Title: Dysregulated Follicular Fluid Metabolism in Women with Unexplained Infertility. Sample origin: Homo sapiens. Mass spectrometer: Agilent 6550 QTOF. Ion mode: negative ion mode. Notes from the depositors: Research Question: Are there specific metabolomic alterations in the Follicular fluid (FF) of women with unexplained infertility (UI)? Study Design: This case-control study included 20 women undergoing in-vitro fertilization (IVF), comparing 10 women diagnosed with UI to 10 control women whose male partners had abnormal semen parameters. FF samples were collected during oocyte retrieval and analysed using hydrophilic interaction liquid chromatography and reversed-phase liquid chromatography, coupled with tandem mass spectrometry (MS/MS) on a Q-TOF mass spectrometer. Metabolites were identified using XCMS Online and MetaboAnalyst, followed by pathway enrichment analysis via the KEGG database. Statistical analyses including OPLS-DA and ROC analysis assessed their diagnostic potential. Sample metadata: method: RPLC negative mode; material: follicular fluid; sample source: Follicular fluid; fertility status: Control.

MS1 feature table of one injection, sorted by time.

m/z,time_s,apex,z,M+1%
653.4773,664,4.1e3,-,-
629.4778,664,3.8e3,-,-
479.3091,664,3.7e3,-,-
495.3038,664,2.9e3,-,-
654.5427,664,2.9e3,-,-
757.5296,664,2.5e3,-,-
760.5057,669,3.6e3,-,-
629.5408,669,3.5e3,-,-
655.4894,669,3.2e3,-,-
707.5020,669,2.4e3,-,-
666.5772,669,2.4e3,-,-
690.4937,669,2.4e3,-,-
717.5861,669,1.4e3,-,-
700.5881,672,3.7e3,-,-
856.6699,672,2.3e3,-,-
864.6366,672,1.7e3,-,-
687.5941,676,3.4e3,-,-
758.5195,676,3.3e3,1,54
769.6063,676,3.0e3,1,66
799.5398,676,2.5e3,-,-
907.5185,676,1.7e3,1,65
728.6195,676,1.5e3,-,-
746.6207,676,1.5e3,-,-
867.5252,679,3.0e3,-,-
771.6221,679,2.6e3,-,-
876.5521,679,2.5e3,1,61
963.6719,679,8.8e2,-,-
899.5511,688,2.6e3,1,68
812.7017,688,2.2e3,-,-
869.6322,688,1.3e3,-,-
278.9792,693,8.2e2,-,-
134.8891,693,8.0e2,-,-
970.8123,702,2.7e3,-,-
932.7994,702,2.6e3,-,-
968.8018,702,2.2e3,-,-
815.5828,702,1.7e3,-,-
972.8205,702,1.7e3,-,-
365.0003,702,9.2e2,-,-
776.5616,707,3.2e3,-,-
780.5467,710,3.3e3,1,40
866.6001,710,1.8e3,-,-
777.5891,710,1.3e3,-,-
334.9826,710,1.1e3,-,-
715.5601,715,1.5e3,-,-
486.9865,715,1.1e3,-,-
767.5447,718,2.1e3,-,-
298.9895,718,1.9e3,-,-
894.6398,718,1.8e3,-,-
292.9826,718,1.7e3,-,-
372.9888,718,1.6e3,-,-
370.9895,718,1.4e3,-,-
140.9909,718,1.2e3,-,-
611.0009,718,1.1e3,-,-
868.6247,720,2.1e3,1,72
378.9891,720,1.7e3,-,-
614.9925,720,1.1e3,-,-
853.6007,723,2.5e3,-,-
304.9825,723,1.9e3,-,-
230.9836,723,1.8e3,-,-
330.9869,723,1.7e3,-,-
920.6564,723,1.5e3,-,-
748.5237,723,1.4e3,-,-
338.9877,723,1.4e3,-,-
262.9906,723,1.3e3,-,-
601.0043,723,1.3e3,-,-
190.9894,723,1.2e3,-,-
224.9884,723,1.2e3,-,-
552.9886,723,1.1e3,-,-
976.7223,727,1.8e3,-,-
412.9897,727,1.4e3,-,-
612.9912,727,1.3e3,-,-
382.9912,727,1.3e3,-,-
694.9967,727,1.2e3,-,-
402.9857,727,1.2e3,-,-
194.9830,727,1.0e3,-,-
958.7077,727,1.0e3,-,-
908.6060,727,8.6e2,-,-
936.7228,730,3.8e3,1,66
886.6274,730,1.8e3,-,-
910.6193,730,1.7e3,-,-
744.5962,730,1.7e3,-,-
896.6563,730,1.6e3,-,-
978.7345,730,1.5e3,-,-
438.9887,730,1.4e3,-,-
408.9825,730,1.4e3,-,-
202.9908,730,1.3e3,-,-
662.9953,730,1.2e3,-,-
710.9980,730,1.1e3,-,-
758.9991,730,1.1e3,-,-
310.9844,730,1.1e3,-,-
198.9909,730,1.0e3,-,-
922.6713,736,2.2e3,1,64
912.6309,736,2.1e3,-,-
974.7371,736,1.7e3,-,-
783.6176,736,1.6e3,-,-
248.9844,736,1.5e3,-,-
482.9905,736,1.3e3,-,-
328.9856,736,1.2e3,-,-
911.6345,736,1.2e3,-,-
250.9897,736,1.1e3,-,-
